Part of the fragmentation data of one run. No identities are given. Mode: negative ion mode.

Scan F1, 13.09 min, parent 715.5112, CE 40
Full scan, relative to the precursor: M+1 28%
strong (>30%): 282.2533 281.2514 253.2217
medium (5-30%): 530.9691 509.9828 472.9708 433.9560 415.0494 388.0032 375.1867 334.9869 322.9801 315.9776 281.2209 280.2271 255.2358 254.2230 236.9902 210.9970 149.1039 140.0105 127.0390

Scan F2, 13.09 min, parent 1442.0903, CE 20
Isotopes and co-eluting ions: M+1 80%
strong (>30%): 1442.0897 724.5290
medium (5-30%): 1194.9358 1022.3783 904.5667 855.5889 853.4873 811.1285 801.5751 767.5323 766.5413 751.5405 750.5479 749.5296 725.5254 724.4039 724.3308 700.5228 698.5239 669.0782 622.5590 303.2332

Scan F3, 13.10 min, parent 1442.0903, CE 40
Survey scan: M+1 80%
strong (>30%): 750.5452 725.5380 724.5266 674.5109
medium (5-30%): 1102.9907 767.5317 751.5446 726.5283 723.5185 698.5103 673.5016 672.4886 648.4916 557.9811 517.9913 438.2990 437.2808 420.2828 303.2323
weak (<5%): 749.5241 675.5167 538.7146

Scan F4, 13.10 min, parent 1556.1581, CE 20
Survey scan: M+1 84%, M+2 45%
strong (>30%): 1556.1642 838.5942 762.5649
medium (5-30%): 1497.1500 1496.1375 1259.9572 1242.9323 888.5732 865.6160 864.6123 864.5316 838.5405 812.5758 812.5287 788.5913 779.5599 778.5760 778.5115 763.5763 752.5610 722.4807 702.5382

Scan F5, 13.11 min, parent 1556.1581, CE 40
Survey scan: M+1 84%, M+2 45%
strong (>30%): 838.5912 779.5903 778.5710 703.5369 702.5426 303.2295
medium (5-30%): 902.9968 882.5837 839.5865 837.5730 804.5982 799.4768 786.5364 763.5608 760.5082 736.5293 700.5222 700.4919 287.4272 255.2352 253.2164 231.0065

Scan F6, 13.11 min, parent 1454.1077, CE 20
strong (>30%): 1454.1183 762.5613 736.5502
medium (5-30%): 1418.1355 1394.0963 1250.1483 1210.0186 802.5630 793.0739 787.5884 763.5676 761.5244 760.5150 739.6064 734.5285 715.4590 702.5411 701.5377 699.0571 694.0392 676.5311 620.4274

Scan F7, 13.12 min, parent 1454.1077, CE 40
strong (>30%): 702.5424 676.5302
medium (5-30%): 866.5349 762.5788 762.5537 761.5057 754.5252 752.5413 751.5396 738.5302 736.5311 701.5268 677.5161 369.9734 253.2193 227.2012
weak (<5%): 1141.7766 917.5460 784.8628 769.5447 763.5748 760.5067

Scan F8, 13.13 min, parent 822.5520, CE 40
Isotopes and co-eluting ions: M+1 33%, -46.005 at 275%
strong (>30%): 822.5489
medium (5-30%): 683.9925 505.9793 405.2808 404.2666 378.2466 377.2436 364.0029 317.0068 281.2422 256.9979 255.2347 222.9945
weak (<5%): 778.7324 658.9931 634.6227 491.9849 474.9966 448.9954 326.2400 320.3033 255.1388

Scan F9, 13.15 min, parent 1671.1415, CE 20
strong (>30%): 887.5657
medium (5-30%): 1671.1364 888.5675
weak (<5%): 1524.0659 1227.3539 888.0456 887.6682 862.7623 624.4596 609.9758

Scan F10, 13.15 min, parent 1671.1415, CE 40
strong (>30%): 887.5664
medium (5-30%): 888.5668
weak (<5%): 913.5815 888.0114 861.5456 667.0070 581.2979 172.4350

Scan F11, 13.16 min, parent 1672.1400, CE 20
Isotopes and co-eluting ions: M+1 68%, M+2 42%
strong (>30%): 1672.1385 888.5632 887.5640
medium (5-30%): 1530.0553 889.5737 863.5430 445.7235
weak (<5%): 1383.3041 889.7770 889.4056 889.0974 889.0490 888.9268 887.4351 861.5368 612.9440 427.4038

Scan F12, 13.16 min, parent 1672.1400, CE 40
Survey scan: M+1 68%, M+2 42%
strong (>30%): 888.5706 887.5646
medium (5-30%): 1322.6304 890.5775 889.5647
weak (<5%): 1608.1666 1246.4142 1134.0800 990.0300 929.8965 890.3581 889.7640 887.3076 876.7693 862.5601 861.5573 778.5771 778.5543 699.4891 563.6351 447.2003 354.4919

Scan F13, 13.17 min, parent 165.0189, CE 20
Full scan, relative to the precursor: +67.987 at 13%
strong (>30%): 159.3115 156.5104 149.5229 145.6582 134.7712 132.7607 127.0235 117.3028 115.4319 111.2496 105.6990

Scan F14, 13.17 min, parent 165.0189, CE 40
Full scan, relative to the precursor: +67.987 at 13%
strong (>30%): 121.0379
medium (5-30%): 158.1901 139.8874 138.0399 115.9817 104.9140

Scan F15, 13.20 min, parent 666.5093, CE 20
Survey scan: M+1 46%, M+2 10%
strong (>30%): 666.5049 377.2138 288.2960 241.2182
medium (5-30%): 648.5993 608.5341 586.7844 566.9865 543.0191 521.0307 483.0259 478.6794 463.9932 442.2896 424.2789 411.0041 395.2196 395.0350 368.9599 366.9974 242.2176 227.2043

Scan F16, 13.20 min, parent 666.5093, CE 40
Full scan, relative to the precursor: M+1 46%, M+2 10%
strong (>30%): 241.2172
medium (5-30%): 562.5648 462.0094 391.9931 313.0240 305.9978 288.2900 271.0059 242.2181 241.7522 152.9978 130.9915
weak (<5%): 632.6044 474.0021 302.0007 295.0039 238.2784

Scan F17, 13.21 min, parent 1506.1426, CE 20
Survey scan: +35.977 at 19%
strong (>30%): 1506.1312 788.5775 788.5288 762.5628
medium (5-30%): 1477.6512 1446.1339 1436.8325 1354.0479 813.5494 787.5515 786.5261 763.5639 761.5034 756.2111 748.5309 728.5504 728.5109 722.5043 714.5011 702.5410 253.2152
weak (<5%): 1023.4985

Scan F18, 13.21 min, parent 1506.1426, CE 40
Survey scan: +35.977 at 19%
strong (>30%): 728.5595 702.5408
medium (5-30%): 1412.8394 888.5568 788.5737 763.5604 762.5682 762.5127 748.5208 704.5410 703.5464 701.4968 700.4955 523.4978 492.3413 303.2321 253.2169 192.5314
weak (<5%): 803.7029 788.5304 760.5196 729.5721

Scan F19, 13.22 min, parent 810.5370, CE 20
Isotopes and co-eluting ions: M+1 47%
strong (>30%): 810.5349 750.5403 723.4979 419.2519 303.2315 283.2614
medium (5-30%): 751.6005 724.4941 724.2837 670.1122 669.0540 562.0745 497.0040 464.3120 439.2238 437.2663 435.0222 420.2533 392.8765 386.0240 342.9964 333.2770

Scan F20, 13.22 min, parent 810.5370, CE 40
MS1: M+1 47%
strong (>30%): 428.0058 303.2309 283.2643 265.2558 218.9852 120.9873
medium (5-30%): 723.6783 696.5798 689.5637 632.9683 603.5770 591.9125 537.0538 524.9774 464.3114 448.9631 401.2444 391.0141 350.0290 172.0185 165.0401 152.9935

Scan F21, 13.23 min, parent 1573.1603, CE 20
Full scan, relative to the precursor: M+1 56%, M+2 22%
strong (>30%): 1573.1558 855.5996 854.5909 795.5730 763.5679 762.5637
medium (5-30%): 1553.6372 1514.1324 1513.1302 1479.6294 1156.5670 829.5638 828.5809 813.5496 812.5819 801.5464 794.5676 789.5608 764.5897 762.5111 702.5460 189.3752

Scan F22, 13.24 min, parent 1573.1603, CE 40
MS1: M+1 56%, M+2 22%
strong (>30%): 854.5909 795.5725 794.5721 763.5724 762.5663 703.5436 702.5443
medium (5-30%): 980.0468 855.5956 805.5792 789.5823 788.5659 775.5421 768.5290 744.5444 728.5469 704.5549 704.4911 508.3416 303.2288 255.2234 253.2175

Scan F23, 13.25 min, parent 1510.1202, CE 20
strong (>30%): 1510.1146 766.5469
medium (5-30%): 1419.1801 792.5504 767.5391 750.5371 303.2296 279.2384
weak (<5%): 1450.0496 1389.9417 1215.1061 837.5311 804.5790 791.5858 779.5494 775.5524 761.5225 759.3852 748.5230 724.5272 662.2072 160.7886

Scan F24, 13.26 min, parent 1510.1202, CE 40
strong (>30%): 766.5395 750.5402
medium (5-30%): 792.5515 775.5518 771.5831 767.5474 749.5300 729.5702 724.5284 700.5359 329.2469 303.2318
weak (<5%): 1189.0009 769.5612 766.4775 760.5037 748.5234 718.5295 690.5091 437.2837 355.2610 283.2423

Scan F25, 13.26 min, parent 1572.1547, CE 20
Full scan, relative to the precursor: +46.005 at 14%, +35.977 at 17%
strong (>30%): 1572.1501 854.5920 794.5673 762.5634
medium (5-30%): 1513.1324 1512.1088 1342.9635 856.5938 855.5977 838.5982 812.5687 804.5809 795.5629 778.5499 768.5543 763.8370 763.5631 744.5499 702.5383 399.6228
weak (<5%): 854.9976 762.6404

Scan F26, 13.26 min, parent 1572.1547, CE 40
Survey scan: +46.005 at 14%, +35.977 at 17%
strong (>30%): 813.5445 812.5801 812.5358 804.5754 794.5703 762.5610 744.5518 702.5427 283.2638
medium (5-30%): 1390.0105 838.5487 795.5721 770.5625 763.5524 752.5594 752.4926 751.5226 745.5538 725.5132 703.4969 303.2289 254.2180

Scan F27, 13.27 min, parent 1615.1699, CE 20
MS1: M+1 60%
strong (>30%): 1615.1691 855.5940 854.5917 805.5732 804.5780
medium (5-30%): 1555.1528 1249.7222 1163.7174 997.3276 881.6061 856.6021 796.5752 795.5710 794.5690 745.5509 744.5415 225.3226 167.0744
weak (<5%): 1556.1556 830.5934 804.4892 348.4239

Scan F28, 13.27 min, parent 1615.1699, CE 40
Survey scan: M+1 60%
strong (>30%): 795.5745 794.5732 745.5532 744.5545 303.2304
medium (5-30%): 1600.9252 931.9365 855.5890 854.5919 821.5837 820.5835 805.5732 804.5757 796.5629 770.5701 283.2575 281.2484 277.2219
weak (<5%): 806.5802 796.8468 746.5049 744.9009

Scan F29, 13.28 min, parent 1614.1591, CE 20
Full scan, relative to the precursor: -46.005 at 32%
strong (>30%): 1614.1639 854.5909 804.5742 794.5666
medium (5-30%): 1554.1497 1343.2628 829.8580 805.5772 793.5537 778.5712 744.5523 724.5290
weak (<5%): 1581.1499 1556.0867 1555.1526 1516.1082 880.6215 855.5876 855.1708 845.5510 665.5756 401.0415

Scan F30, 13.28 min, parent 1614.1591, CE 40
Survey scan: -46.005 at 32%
strong (>30%): 854.5914 804.5779 794.5701 744.5500
medium (5-30%): 1073.5244 805.5062 795.5744 771.5643 766.5323 303.2310 283.2637 281.2485 157.2735
weak (<5%): 1128.1859 855.5520 805.5842 787.9105 745.5573 741.7928 718.4758 255.2343 253.2243

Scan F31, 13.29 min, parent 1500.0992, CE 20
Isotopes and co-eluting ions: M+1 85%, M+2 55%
strong (>30%): 1500.1014 767.5396 766.5367
medium (5-30%): 817.0913 804.5754 747.5042 740.5304
weak (<5%): 1360.0750 1071.8619 806.5911 805.6036 805.5656 781.5797 778.5602 767.0294 766.7787 744.5468 739.5342 653.6290 287.7241

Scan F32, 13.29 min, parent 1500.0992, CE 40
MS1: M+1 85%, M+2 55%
strong (>30%): 766.5389
medium (5-30%): 767.5416 740.5129 303.2302 292.2361 140.0091
weak (<5%): 1500.1095 1410.8539 823.9931 767.2457 766.8449 462.2957 365.0630 196.0382 132.5453

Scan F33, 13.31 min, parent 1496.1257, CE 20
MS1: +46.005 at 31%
strong (>30%): 1496.1100 806.5800 804.5814 778.5588 762.5647 736.5192 160.9870
medium (5-30%): 1437.1418 1436.1023 805.5800 794.5629 781.5704 779.5621 767.5308 751.5520 745.5657 737.5474 718.5435 703.5240 702.5401 700.5328 615.0779

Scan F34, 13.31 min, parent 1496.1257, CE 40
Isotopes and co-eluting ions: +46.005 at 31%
strong (>30%): 762.5618 736.5291 718.5421 702.5396 676.5219
medium (5-30%): 1312.4116 1275.0300 804.5707 778.5667 766.5316 746.5442 744.5558 719.5394 718.9718 703.5456 419.2578 388.7170 303.2289 292.2661 283.2629 255.2318 253.2167

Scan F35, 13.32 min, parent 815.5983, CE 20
strong (>30%): 755.5743
medium (5-30%): 756.5790 756.5510 754.5697 682.4816 672.0410 419.2494 357.2572 309.2771 295.2607 279.2299
weak (<5%): 757.2048 756.1784 684.5087 647.2359 630.9954 492.3302 447.3104 317.3099 309.3068 305.2486

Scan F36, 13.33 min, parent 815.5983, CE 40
strong (>30%): 525.6392 309.2798 309.1852 282.2560 280.2357 279.2316
medium (5-30%): 798.9160 755.5662 722.1159 605.6297 571.0214 506.3226 474.9832 474.3401 468.9863 466.3262 438.6534 414.4502 336.3859 308.2682 295.2608 281.2489

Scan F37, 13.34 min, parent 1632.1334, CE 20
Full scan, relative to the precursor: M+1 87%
strong (>30%): 864.5652 863.5612 112.9846
medium (5-30%): 1632.1545 1601.8685 883.4686 873.5869 872.5649 838.5469 804.5795 237.3025
weak (<5%): 1252.0657 946.6920 887.5585 883.6783 881.5187 873.8297 845.0439 837.5297 726.6101 316.2156 114.8168

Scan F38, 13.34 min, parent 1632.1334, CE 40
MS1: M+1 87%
strong (>30%): 864.5621 863.5632 112.9869
medium (5-30%): 1309.0057 1040.5643 997.0650 984.1092 873.5750 872.6254 865.0610 863.6203 847.5728 845.3478 825.4922 812.5365 804.5858 744.5604 353.4990 302.2733 241.8010 231.7856 185.3596

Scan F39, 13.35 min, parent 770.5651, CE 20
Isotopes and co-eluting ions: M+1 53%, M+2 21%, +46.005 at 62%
strong (>30%): 731.0372 281.2487
medium (5-30%): 743.0421 720.5463 718.5425 707.1144 684.4993 664.3325 648.5870 586.9966 526.0991 525.1433 483.3159 401.2395 394.2412 332.9958 316.1493 307.2621 304.2339 286.2731 268.9883 257.0023

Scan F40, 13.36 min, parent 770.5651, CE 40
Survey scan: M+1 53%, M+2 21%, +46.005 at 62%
strong (>30%): 518.9973 410.0039 403.2565 401.2427 306.2366 281.2459 265.2472
medium (5-30%): 621.2423 566.9700 542.0499 515.7878 365.0036 292.7741 286.2766 285.2681 279.8821 271.8987 192.9623 181.0199 168.8136 150.8647 111.9879

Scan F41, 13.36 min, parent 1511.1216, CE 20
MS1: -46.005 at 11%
strong (>30%): 1511.1206
medium (5-30%): 1493.0642 1263.1394 804.5855 795.5629 793.5604 775.5948 767.5413 766.5443 752.5522 751.5499 750.5417 744.5480 743.5358 742.5397 725.5277 724.5303 713.6104 330.2459 305.2428 237.6719
weak (<5%): 1493.0084

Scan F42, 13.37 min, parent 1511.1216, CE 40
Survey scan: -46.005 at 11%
strong (>30%): 766.5399 751.5435 750.5446 743.5411 742.5341 725.5278 724.5275 717.5297 304.2357
medium (5-30%): 895.9518 783.4977 768.5347 767.5889 767.5394 718.5446 716.4824 462.2968 331.2685 329.2399 305.2515 301.2176 124.2043

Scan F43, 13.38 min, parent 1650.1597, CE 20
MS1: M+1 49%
strong (>30%): 1650.1570 890.5825 889.5825 864.5682 863.5621
medium (5-30%): 872.6425 865.5681 830.5866 771.5656 655.4467 605.3114 374.1402
weak (<5%): 1648.5304 1151.5769 891.2418 887.5596 866.5220 865.6094 864.1953 863.8228 804.5696 768.5590

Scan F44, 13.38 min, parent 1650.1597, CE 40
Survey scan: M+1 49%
strong (>30%): 890.5908 889.5782 864.5715 863.5635
medium (5-30%): 888.5649 887.5585 865.5712 863.6727 805.6152 775.5374 770.5718 417.2378
weak (<5%): 891.9783 888.5338 865.3763 865.0110 864.7343 864.4992 804.6078 722.3828 599.3132 224.4197

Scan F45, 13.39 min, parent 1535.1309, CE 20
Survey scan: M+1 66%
strong (>30%): 1535.1277 775.5956 775.5439 774.5414
medium (5-30%): 1475.0481 816.5766 805.5687 804.5693 776.5505 774.4769 767.5398 750.5433 747.5363 715.5732 625.7560 540.5712
weak (<5%): 1476.1333 1475.1293 777.8724 768.1862 767.4791 745.5588

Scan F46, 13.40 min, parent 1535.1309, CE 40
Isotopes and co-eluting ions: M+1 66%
strong (>30%): 775.5448 774.5426 715.5748 327.2313
medium (5-30%): 1491.2894 776.5821 776.5505 750.5385 745.0629 744.5546 716.5823 714.5440 464.3080 284.2404 283.2434 281.2424
weak (<5%): 766.5341 749.5292 724.5355 716.5186 336.8220 304.2345

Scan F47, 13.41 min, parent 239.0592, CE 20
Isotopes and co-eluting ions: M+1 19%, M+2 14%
strong (>30%): 231.2062 212.8131 193.0817 192.1985 177.1675 177.1258 175.0533 172.8670 171.1526 166.1276 146.9535 136.9758 129.9413
medium (5-30%): 198.1386 174.9302 154.8756 101.0357

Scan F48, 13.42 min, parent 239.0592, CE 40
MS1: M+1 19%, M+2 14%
strong (>30%): 126.9569 114.0763
medium (5-30%): 220.2515 201.8111 191.1587 160.0232 144.1767 143.1845 114.8947 106.8449

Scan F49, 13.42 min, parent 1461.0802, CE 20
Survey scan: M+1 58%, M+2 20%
strong (>30%): 1461.0979 743.5421 742.5385 717.5275 716.5209
medium (5-30%): 744.5402 718.5245 675.5184 281.2477 253.2187
weak (<5%): 1452.6599 1443.1046 1402.0568 1342.9989 744.9575 743.3641 742.4801 717.8976 717.1436 716.6915 700.5113 674.4851

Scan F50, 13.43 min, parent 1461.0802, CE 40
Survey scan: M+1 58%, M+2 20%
strong (>30%): 743.5443 742.5402 717.5312 716.5239 281.2484
medium (5-30%): 1461.0944 775.5483 716.4454 700.5208 479.2954 478.2955 452.2743 432.9587 282.2514 279.2260 255.2289 253.2186
weak (<5%): 1436.8573 716.8942 701.5106 598.8799 282.7835

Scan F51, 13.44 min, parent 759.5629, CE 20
strong (>30%): 700.5224 673.4827 283.2628 253.2166
medium (5-30%): 740.0778 727.2012 715.7092 699.4982 671.4581 596.0344 548.0388 534.9950 477.3412 447.0757 407.2155 391.9756 373.6898 281.2493 255.2374 179.0529 152.9981 145.0057

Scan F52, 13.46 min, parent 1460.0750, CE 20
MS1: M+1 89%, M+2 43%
strong (>30%): 742.5377 716.5253
medium (5-30%): 1460.0828 1441.8397 743.5364 718.5425 281.2482
weak (<5%): 1256.0394 744.4733 743.0325 742.6439 722.5831 717.5248 716.8957 716.0353 699.5160

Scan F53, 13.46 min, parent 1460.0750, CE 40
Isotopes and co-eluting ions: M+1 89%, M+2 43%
strong (>30%): 742.5384 716.5209 281.2492
medium (5-30%): 743.5425 724.5207 700.5312 700.1670 698.5135 378.1461 282.2421 279.2339 255.2288
weak (<5%): 1439.0437 1435.3925 908.7213 830.5893 717.5256 694.7172 675.5157 478.2910 283.2628 235.9440

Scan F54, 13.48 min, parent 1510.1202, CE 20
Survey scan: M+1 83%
strong (>30%): 1510.1133 750.5469
medium (5-30%): 1033.9806 957.5596 831.6038 804.5796 790.5895 766.5319 751.5325 744.5499 724.5223 418.2656 281.2507
weak (<5%): 1232.6072 1179.6914 1173.9154 959.7905 768.5707 751.2432 750.9565 723.5070 282.4099

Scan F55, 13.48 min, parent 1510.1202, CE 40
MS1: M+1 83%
strong (>30%): 750.5431
medium (5-30%): 751.5424 724.5317 717.5226 716.5155 436.2775 331.2689 305.2475 147.1775
weak (<5%): 1261.0719 958.6788 766.5357 725.5193 723.4986 716.5798 306.2504 281.2466 225.9943 207.4664

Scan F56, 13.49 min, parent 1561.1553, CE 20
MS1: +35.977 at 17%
strong (>30%): 1561.1404 830.5880 776.5532 775.5486
medium (5-30%): 1501.1523 1443.0829 1213.0680 816.5582 804.5786 801.6036 776.5933 774.5751 774.5313 741.5750 715.5748 281.2479
weak (<5%): 1441.0496 1420.0236 802.6068 770.5692 750.5328 747.9120

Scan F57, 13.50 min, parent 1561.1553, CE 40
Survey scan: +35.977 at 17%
strong (>30%): 775.5497 715.5731
medium (5-30%): 1551.3975 830.5941 801.5483 800.5366 776.5675 775.4973 770.5685 754.5348 744.5610 742.5950 741.5972 509.2866 438.0182 327.2319
weak (<5%): 909.7697 774.5403 772.5665 751.5311 687.4943 423.5960

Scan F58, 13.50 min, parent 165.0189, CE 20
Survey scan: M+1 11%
strong (>30%): 127.0431 115.8394 108.0134 102.8477
medium (5-30%): 126.0270 105.0352

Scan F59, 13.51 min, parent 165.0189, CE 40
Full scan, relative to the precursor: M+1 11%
strong (>30%): 145.2222
medium (5-30%): 158.6408 156.2102 152.5889 132.1565 123.2665 108.4149

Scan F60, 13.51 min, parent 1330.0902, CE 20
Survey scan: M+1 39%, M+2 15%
strong (>30%): 778.5613 777.5598
medium (5-30%): 1244.0011 776.5578 718.5416
weak (<5%): 1285.4291 779.5634 775.5597 718.5872 718.5022 717.5808 716.5728 332.2677 328.2316

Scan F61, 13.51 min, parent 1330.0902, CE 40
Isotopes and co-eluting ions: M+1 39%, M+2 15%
strong (>30%): 778.5649 777.5620 776.5591 718.5403 332.2674 331.2630
medium (5-30%): 779.5663 728.4601 719.5396 717.5708 552.5245 444.2882 391.2169 375.0265 333.2607 328.2320 327.2253 303.2349 283.2497 281.2430 255.2353 227.1978

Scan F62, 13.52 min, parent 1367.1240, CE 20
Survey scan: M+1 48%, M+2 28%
strong (>30%): 815.5998 814.5946 755.5788
medium (5-30%): 816.6099 816.3425 813.5494 754.5784 712.0242 448.3253 305.2557
weak (<5%): 1349.1349 1335.3650 816.5607 816.4286 815.9725 815.8596 815.7723 815.2121 815.1347 756.5787 685.5344 642.0011

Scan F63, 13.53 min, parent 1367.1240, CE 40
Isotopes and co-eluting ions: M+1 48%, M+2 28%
strong (>30%): 755.5785 754.5749
medium (5-30%): 815.5984 814.5794 814.5351 756.5822 753.5536 526.9971 305.2493 280.2405
weak (<5%): 1236.0527 813.5309 756.9816 754.9562 752.5635 728.5287 568.4706 467.3988 305.8620 305.2924 297.1147 211.1528

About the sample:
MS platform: Agilent 6560 Ion Mobility
This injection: run type: pooled QC; method: negative mode, DDA, reversed phase lipidomics; material: Kidney; chromatography: Reversed phase; Thermo Hypersil GOLD aQ (100 x 2.1mm,1.9um)
Study: Hypertonic stress promotes intracellular lipid accumulation via glutamine anaplerosis
